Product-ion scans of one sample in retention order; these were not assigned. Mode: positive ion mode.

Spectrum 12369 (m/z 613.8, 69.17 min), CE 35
very strong (over 50%) at m/z 567.4,295.5,451.3.
strong (15 to 50%) at m/z 525.9,555.7,541.1,521.0,595.8,564.3.

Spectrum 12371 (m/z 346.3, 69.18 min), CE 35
very strong (over 50%) at m/z 329.1,275.3,328.1,293.4,155.0.
strong (15 to 50%) at m/z 268.3,297.3,310.6,211.1,150.1,241.4,279.3,221.3,159.1,282.9.
medium (4 to 15%) at m/z 109.1,179.2,272.4,239.1,112.8,225.1,237.2.

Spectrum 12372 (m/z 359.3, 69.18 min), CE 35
very strong (over 50%) at m/z 341.3.
strong (15 to 50%) at m/z 251.3.
medium (4 to 15%) at m/z 270.9,313.2.
weak (up to 4%) at m/z 265.3,323.9,323.3,351.6,342.1,142.9,212.9,327.9.

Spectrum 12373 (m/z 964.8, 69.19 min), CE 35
very strong (over 50%) at m/z 928.2,652.7.
strong (15 to 50%) at m/z 706.4,418.4.

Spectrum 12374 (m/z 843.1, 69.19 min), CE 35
very strong (over 50%) at m/z 825.0,652.1,796.9.
strong (15 to 50%) at m/z 643.1,756.5.

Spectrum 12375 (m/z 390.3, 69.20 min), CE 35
very strong (over 50%) at m/z 341.3,373.1.
strong (15 to 50%) at m/z 355.2,359.1,372.2.
medium (4 to 15%) at m/z 308.3,330.7,354.3,203.4,199.2,380.7,358.4,327.5,337.0,289.1,215.1,141.2,326.4,259.0,135.0.
weak (up to 4%) at m/z 320.4,267.2.

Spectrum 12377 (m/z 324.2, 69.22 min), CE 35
very strong (over 50%) at m/z 268.2.
weak (up to 4%) at m/z 212.1.

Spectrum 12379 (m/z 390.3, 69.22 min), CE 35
very strong (over 50%) at m/z 341.2.
strong (15 to 50%) at m/z 355.1,359.2,373.2,349.1,339.2.
medium (4 to 15%) at m/z 344.2,181.4,306.3,327.3.

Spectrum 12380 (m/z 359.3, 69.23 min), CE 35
very strong (over 50%) at m/z 341.2.
medium (4 to 15%) at m/z 323.3,247.3,168.8,251.3,328.2,271.3,313.1,274.5.
weak (up to 4%) at m/z 120.9,331.0,303.2,305.4,265.4,342.3,157.0.

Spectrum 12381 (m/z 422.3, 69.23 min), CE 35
very strong (over 50%) at m/z 337.3,404.3.
strong (15 to 50%) at m/z 355.2,265.3,297.2,387.0,271.3,369.4,405.1,261.2,243.1,293.3,283.2,197.3.
medium (4 to 15%) at m/z 213.1,155.1,135.1,273.0,391.0,311.4,225.3,377.3.

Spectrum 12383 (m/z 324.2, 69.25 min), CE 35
very strong (over 50%) at m/z 268.1.
weak (up to 4%) at m/z 212.1.

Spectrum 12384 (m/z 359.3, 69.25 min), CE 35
very strong (over 50%) at m/z 341.3.
medium (4 to 15%) at m/z 251.3,151.2,303.4,310.2,318.2,269.1,139.2.
weak (up to 4%) at m/z 247.1,135.2,121.2,205.0,159.0,265.6,321.3.

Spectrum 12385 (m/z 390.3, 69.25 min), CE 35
very strong (over 50%) at m/z 341.2,355.1.
strong (15 to 50%) at m/z 373.0,372.2,359.2.
medium (4 to 15%) at m/z 323.5,347.1,291.3,354.0,313.2,318.2,191.1,330.0,339.0,326.3,177.4.
weak (up to 4%) at m/z 206.7,216.3.

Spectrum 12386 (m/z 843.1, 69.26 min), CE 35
very strong (over 50%) at m/z 676.9.
strong (15 to 50%) at m/z 674.1,642.1,813.7.

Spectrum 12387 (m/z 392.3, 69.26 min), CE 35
very strong (over 50%) at m/z 280.3,357.0,149.0,374.5.
strong (15 to 50%) at m/z 167.0,150.0,384.1,261.6,338.0,279.7,329.7,356.4,369.5,278.7.
medium (4 to 15%) at m/z 248.3,265.6,129.1,215.1.

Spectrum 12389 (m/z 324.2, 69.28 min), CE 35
very strong (over 50%) at m/z 268.2.
weak (up to 4%) at m/z 212.2.

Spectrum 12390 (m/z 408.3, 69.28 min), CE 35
very strong (over 50%) at m/z 390.5.
strong (15 to 50%) at m/z 341.2,391.4,302.5,396.7,364.3,408.0,169.2,323.2,372.8,262.1,135.2,393.7,315.3.
medium (4 to 15%) at m/z 359.4,173.0,297.2.

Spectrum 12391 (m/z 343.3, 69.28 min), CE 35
very strong (over 50%) at m/z 325.3.
weak (up to 4%) at m/z 343.3,306.9,316.8,294.2.

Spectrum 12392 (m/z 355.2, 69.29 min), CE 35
very strong (over 50%) at m/z 337.4.
strong (15 to 50%) at m/z 313.7.
weak (up to 4%) at m/z 292.8,261.3,319.1,211.1,168.8.

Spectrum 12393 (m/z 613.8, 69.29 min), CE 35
very strong (over 50%) at m/z 241.5.
strong (15 to 50%) at m/z 541.7,267.0,539.1,410.9,595.6,401.3,525.5,282.9,361.1.
medium (4 to 15%) at m/z 295.3,569.3,326.9.

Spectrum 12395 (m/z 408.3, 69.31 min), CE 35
very strong (over 50%) at m/z 337.3,390.6,359.5,391.6,164.2,285.5.
strong (15 to 50%) at m/z 281.3,148.8,251.3,372.7,265.3,269.2,284.9,189.1,267.3,229.0,184.9,365.0,341.3.
medium (4 to 15%) at m/z 377.6,222.3,373.4.

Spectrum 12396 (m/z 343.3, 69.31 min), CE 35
very strong (over 50%) at m/z 325.3.
weak (up to 4%) at m/z 331.6,294.1,270.1,307.3,225.1.

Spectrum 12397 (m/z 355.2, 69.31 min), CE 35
very strong (over 50%) at m/z 337.2.
strong (15 to 50%) at m/z 313.8.
medium (4 to 15%) at m/z 319.3,261.3,264.0,249.4,227.3,208.2,131.4,290.9.
weak (up to 4%) at m/z 277.0,267.0,295.2,332.9,230.8,310.8,179.1,263.3.

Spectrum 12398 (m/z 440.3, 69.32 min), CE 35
very strong (over 50%) at m/z 431.3,395.3,422.2,380.2.
strong (15 to 50%) at m/z 421.2,225.2,218.3,391.2,235.5,125.3,352.1.

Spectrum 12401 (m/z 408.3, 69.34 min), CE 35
very strong (over 50%) at m/z 255.1,391.4,359.3.
strong (15 to 50%) at m/z 173.0,263.3,399.6,285.2,363.1,341.1,265.2,352.5,161.0,355.2,323.5,373.0.
medium (4 to 15%) at m/z 281.2,257.4.

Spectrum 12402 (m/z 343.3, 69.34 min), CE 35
very strong (over 50%) at m/z 325.3.
medium (4 to 15%) at m/z 294.1.
weak (up to 4%) at m/z 312.2,297.0,219.2.

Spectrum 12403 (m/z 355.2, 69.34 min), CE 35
very strong (over 50%) at m/z 337.2.
strong (15 to 50%) at m/z 313.9.
medium (4 to 15%) at m/z 319.3,313.3,261.1.
weak (up to 4%) at m/z 345.8,225.3,157.1,327.1,241.4,243.5.

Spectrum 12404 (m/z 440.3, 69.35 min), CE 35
very strong (over 50%) at m/z 422.3,373.0.
strong (15 to 50%) at m/z 295.3,362.0,386.7,353.3,387.5,391.3,291.3,381.5,340.4,223.0,404.9.
medium (4 to 15%) at m/z 335.5,261.1,357.1,213.5.

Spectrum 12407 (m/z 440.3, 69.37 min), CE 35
very strong (over 50%) at m/z 422.2.
strong (15 to 50%) at m/z 423.2,283.2,147.7.
medium (4 to 15%) at m/z 404.9,349.9,208.0,213.4,233.1,199.1,208.9,236.8,173.2,399.4,133.0,215.2,409.3,193.1,112.8.

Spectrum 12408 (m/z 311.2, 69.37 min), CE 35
very strong (over 50%) at m/z 293.2.
medium (4 to 15%) at m/z 283.1,197.2,269.1,275.3,237.3,205.2.
weak (up to 4%) at m/z 253.0,147.0,227.1,267.4,141.4,129.2,294.1,255.2,280.5.

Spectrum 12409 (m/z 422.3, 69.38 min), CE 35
very strong (over 50%) at m/z 404.2,337.1.
strong (15 to 50%) at m/z 387.0,297.4,311.0,235.2,197.1,255.1,293.3,179.1,267.4,205.2,357.5,376.0,269.0,265.4,241.3,199.1,207.0,167.1.
medium (4 to 15%) at m/z 275.3,239.1.

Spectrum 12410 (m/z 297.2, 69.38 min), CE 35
very strong (over 50%) at m/z 279.2.
medium (4 to 15%) at m/z 239.2,237.1,221.3,179.1.
weak (up to 4%) at m/z 243.0,251.2,257.3,197.2,139.0.

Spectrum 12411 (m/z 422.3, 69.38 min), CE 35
very strong (over 50%) at m/z 405.2,337.2,404.4.
strong (15 to 50%) at m/z 241.3,394.4,239.3,355.4,384.8,183.5,377.8,357.3,199.1,381.3,267.3,403.2.
medium (4 to 15%) at m/z 314.6,321.1,151.2,319.4,135.1,233.2,359.5.

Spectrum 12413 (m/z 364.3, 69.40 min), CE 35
very strong (over 50%) at m/z 346.1,347.1,333.2,146.9,329.3,328.7,285.4.
strong (15 to 50%) at m/z 277.3,315.1,192.9,350.4,287.0,229.3,219.1,130.7,123.0,163.2,322.7,201.0,237.3,177.1,320.7.

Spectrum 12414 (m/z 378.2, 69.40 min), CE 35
very strong (over 50%) at m/z 360.1.
strong (15 to 50%) at m/z 149.1,343.1,361.2,223.2,120.9,127.0,342.3,209.1.
medium (4 to 15%) at m/z 245.2,347.5,141.0,154.9,197.3,329.3,277.1,189.2,255.0,135.1,346.8,109.1,145.0.

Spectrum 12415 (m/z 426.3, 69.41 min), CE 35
very strong (over 50%) at m/z 185.2,408.6.
strong (15 to 50%) at m/z 402.8,204.4,215.9,372.2,384.6,398.0,391.3,245.2.
medium (4 to 15%) at m/z 339.2.

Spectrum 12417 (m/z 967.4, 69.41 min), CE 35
very strong (over 50%) at m/z 683.3,949.0,314.2.
strong (15 to 50%) at m/z 740.6,806.7,323.2.

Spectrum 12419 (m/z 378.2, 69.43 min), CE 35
very strong (over 50%) at m/z 289.0,361.1,343.0,335.7.
strong (15 to 50%) at m/z 255.2,137.3,168.9,226.7,121.0,113.0,342.3,240.7,197.6,216.7,337.4,182.9,363.2,180.9,118.9.
medium (4 to 15%) at m/z 185.0,328.4,205.1.

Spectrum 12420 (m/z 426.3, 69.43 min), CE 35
very strong (over 50%) at m/z 332.3.

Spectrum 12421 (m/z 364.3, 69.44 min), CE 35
very strong (over 50%) at m/z 346.0.
strong (15 to 50%) at m/z 302.3,199.3.
medium (4 to 15%) at m/z 133.0.

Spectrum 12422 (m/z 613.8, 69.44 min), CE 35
very strong (over 50%) at m/z 595.4,582.0,383.6,360.3,577.1.
strong (15 to 50%) at m/z 553.5,596.5,576.3,489.2,187.2,215.1,411.8,415.6,442.6,365.1.
medium (4 to 15%) at m/z 392.5,289.3,455.6,288.2.

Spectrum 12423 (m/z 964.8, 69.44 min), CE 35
very strong (over 50%) at m/z 901.3,285.5.
strong (15 to 50%) at m/z 947.1,499.0,828.4.

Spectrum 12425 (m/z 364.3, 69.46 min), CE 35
very strong (over 50%) at m/z 346.2,346.9.
strong (15 to 50%) at m/z 135.2,329.3,224.1,175.2,286.8,275.5,259.4,133.0.
medium (4 to 15%) at m/z 295.3,293.5,249.4,187.3,318.2,322.8,320.4,310.7,244.1,256.5.
weak (up to 4%) at m/z 125.2,143.1.

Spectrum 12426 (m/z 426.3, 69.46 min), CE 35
very strong (over 50%) at m/z 408.1,409.3,257.3,355.5.
strong (15 to 50%) at m/z 245.2.

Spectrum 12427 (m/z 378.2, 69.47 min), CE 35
very strong (over 50%) at m/z 360.0,361.2.
strong (15 to 50%) at m/z 342.8,144.7,197.0,305.9.
medium (4 to 15%) at m/z 156.9,163.0,215.3,199.2,123.3,257.3,192.9,147.3,141.3,194.9,179.0,348.2,115.8,307.5,368.9,137.2.

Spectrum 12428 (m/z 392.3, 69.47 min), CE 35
very strong (over 50%) at m/z 148.9,374.2.
strong (15 to 50%) at m/z 250.0,167.2,342.1,150.3,280.2,390.3,350.6.
medium (4 to 15%) at m/z 346.4,168.0,356.3,127.8,177.3,183.2,145.2,278.7,248.1.

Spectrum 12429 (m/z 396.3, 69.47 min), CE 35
very strong (over 50%) at m/z 378.2.
strong (15 to 50%) at m/z 379.2,361.1,351.4.
medium (4 to 15%) at m/z 352.2,324.3,265.1,294.0,230.5,319.1,133.3,169.3,130.7.
weak (up to 4%) at m/z 163.3,290.2.

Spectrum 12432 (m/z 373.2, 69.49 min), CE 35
very strong (over 50%) at m/z 354.8,355.5,306.5,337.3,311.3.
strong (15 to 50%) at m/z 259.3,173.0,279.4,135.1,265.5,215.2.
medium (4 to 15%) at m/z 250.3,201.1,269.2.

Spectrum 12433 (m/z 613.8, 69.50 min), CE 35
very strong (over 50%) at m/z 573.0,295.2.
strong (15 to 50%) at m/z 339.3,411.3,584.1,526.4,494.1,596.0.
medium (4 to 15%) at m/z 432.0.

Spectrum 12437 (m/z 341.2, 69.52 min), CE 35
very strong (over 50%) at m/z 323.2.
strong (15 to 50%) at m/z 299.4,318.2,263.7.
medium (4 to 15%) at m/z 161.0,305.5,173.0,162.7,313.3,283.3,147.2.
weak (up to 4%) at m/z 339.3,175.0.

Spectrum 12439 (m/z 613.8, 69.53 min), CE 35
very strong (over 50%) at m/z 595.3.
strong (15 to 50%) at m/z 596.3,544.6,512.7,440.2,522.8.
medium (4 to 15%) at m/z 552.3,311.5,541.6,594.0,509.6,511.1,513.4,185.3,413.1,295.2,353.0,501.3.
weak (up to 4%) at m/z 356.5,437.5.

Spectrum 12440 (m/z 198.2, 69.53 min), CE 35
very strong (over 50%) at m/z 95.0,107.0,83.0,96.4,120.9,97.0,110.7,177.4,127.9,78.9,180.1.
strong (15 to 50%) at m/z 99.9,81.0,142.2,92.9,85.9,114.1,69.0,139.1,156.0,71.9,137.1.

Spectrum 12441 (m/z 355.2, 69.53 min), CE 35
very strong (over 50%) at m/z 339.3.
medium (4 to 15%) at m/z 315.8,245.2,347.9,325.1,198.8.
weak (up to 4%) at m/z 283.1,327.2,321.1,122.1.

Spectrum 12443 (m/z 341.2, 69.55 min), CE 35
very strong (over 50%) at m/z 323.4.
medium (4 to 15%) at m/z 299.4,109.1,247.2,203.2,207.5,137.0,116.5.
weak (up to 4%) at m/z 189.2,241.2,179.1,217.2,293.3,211.0,297.1.

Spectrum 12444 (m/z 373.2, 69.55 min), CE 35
very strong (over 50%) at m/z 355.1.
strong (15 to 50%) at m/z 337.3,281.3,331.4.
medium (4 to 15%) at m/z 339.5,279.2,299.9,311.4,309.5,157.2,329.5,356.0,335.2,364.2,327.5,225.0,259.1,343.9,211.1.
weak (up to 4%) at m/z 129.2,203.5,234.4.

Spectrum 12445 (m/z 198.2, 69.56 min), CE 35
very strong (over 50%) at m/z 97.1,70.9,100.1,93.0,85.8.
strong (15 to 50%) at m/z 83.1,107.0,156.3,114.2,124.8,163.0,68.8,95.1,130.4,110.8.

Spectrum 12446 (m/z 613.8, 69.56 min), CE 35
very strong (over 50%) at m/z 595.4.
strong (15 to 50%) at m/z 596.2,505.6,553.2,559.9,567.8,454.6,570.2,479.4,497.6,297.0,237.5,442.6,433.3.
medium (4 to 15%) at m/z 263.2,577.7,506.8,358.1,247.0,385.5.

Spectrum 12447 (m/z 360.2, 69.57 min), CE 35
very strong (over 50%) at m/z 342.1.
strong (15 to 50%) at m/z 343.2,324.5,311.2,151.2,211.2.
medium (4 to 15%) at m/z 275.2,252.3,325.3,229.2,351.1,294.4,196.9,251.3,248.4,235.2,199.1,316.1,195.1,233.0,266.2,225.3.

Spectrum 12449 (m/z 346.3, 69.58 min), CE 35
very strong (over 50%) at m/z 279.3,329.2,328.4.
strong (15 to 50%) at m/z 241.2,297.2,235.3,293.0,189.0,113.0,176.9,275.5,272.0,217.0,249.4,195.3.
medium (4 to 15%) at m/z 258.1,310.8,253.3,221.1,123.0,210.9,277.0.

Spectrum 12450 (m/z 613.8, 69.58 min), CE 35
very strong (over 50%) at m/z 595.4,554.2.
strong (15 to 50%) at m/z 481.2,365.2,446.1,168.0.
medium (4 to 15%) at m/z 466.7,433.6,453.4.

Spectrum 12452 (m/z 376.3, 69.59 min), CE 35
very strong (over 50%) at m/z 341.2,358.7,153.3,357.9,367.3.
strong (15 to 50%) at m/z 359.5,325.0,299.2,311.1.
medium (4 to 15%) at m/z 136.7,214.0,267.1,271.1,162.1,222.9.

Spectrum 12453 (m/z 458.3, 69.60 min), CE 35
very strong (over 50%) at m/z 440.3,439.1.
strong (15 to 50%) at m/z 441.4,417.1,336.3,412.1,377.1,346.2,383.1,391.2,398.2,257.0,355.2,369.1,422.4.
medium (4 to 15%) at m/z 416.2,169.0,227.1,413.4,381.4,282.8,179.0.

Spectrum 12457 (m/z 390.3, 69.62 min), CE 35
very strong (over 50%) at m/z 341.4,355.1.
strong (15 to 50%) at m/z 373.1,372.4,359.2.
medium (4 to 15%) at m/z 216.9,223.5,179.1,159.2,381.1.
weak (up to 4%) at m/z 330.4,283.2,139.1,344.3,327.1,355.7,295.4,291.1,174.3.

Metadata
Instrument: LTQ-FT (Thermo Fisher Scientific)
This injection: blank injection
Dataset: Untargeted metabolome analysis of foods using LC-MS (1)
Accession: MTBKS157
